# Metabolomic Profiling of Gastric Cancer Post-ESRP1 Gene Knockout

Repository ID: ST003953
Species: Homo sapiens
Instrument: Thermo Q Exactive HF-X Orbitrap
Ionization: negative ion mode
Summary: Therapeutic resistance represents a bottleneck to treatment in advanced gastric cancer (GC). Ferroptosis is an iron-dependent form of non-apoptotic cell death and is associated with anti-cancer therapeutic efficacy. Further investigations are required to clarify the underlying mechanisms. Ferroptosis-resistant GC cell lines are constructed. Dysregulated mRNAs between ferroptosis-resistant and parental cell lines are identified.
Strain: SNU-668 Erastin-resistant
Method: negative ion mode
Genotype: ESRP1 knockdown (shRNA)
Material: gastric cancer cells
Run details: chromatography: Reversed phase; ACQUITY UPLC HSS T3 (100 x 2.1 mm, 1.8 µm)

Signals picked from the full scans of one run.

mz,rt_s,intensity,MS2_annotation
187.0412,45,1.7e7,
362.0503,45,1.7e7,
116.9275,45,5.8e6,
186.0448,45,4.4e6,
243.9678,45,3.8e6,
306.0763,46,2.9e7,
146.9821,46,1.3e7,
201.0374,46,1.1e7,
328.0581,46,6.1e6,
89.0233,47,5.9e8,
117.0183,48,5.4e6,
96.9590,50,8.9e6,
540.0527,50,4.7e6,
135.0303,51,7.0e7,
171.0071,53,6.1e6,C5H4ClN4O-
135.0302,53,8.9e7,
128.0343,53,1.8e7,C5H6NO3-
94.9240,53,7.2e6,
136.0336,53,5.2e6,
89.0234,54,8.2e7,
151.0253,55,5.2e7,
94.9240,55,6.8e6,
151.0252,56,6.0e7,
91.0026,56,3.8e7,
112.9845,57,4.6e6,
130.0863,58,4.1e6,
89.0233,58,7.2e7,
151.0251,59,8.3e7,
91.0026,59,3.5e7,
279.0389,62,5.5e7,
243.0620,62,1.8e7,
117.0183,62,1.8e7,
89.0233,62,6.0e7,
320.0619,63,9.5e6,C11H14NO10-
132.9453,63,3.9e6,
96.9685,63,5.0e7,
130.0863,63,6.0e6,
180.0659,64,9.6e6,
134.8937,64,4.4e6,
91.0026,65,3.6e7,
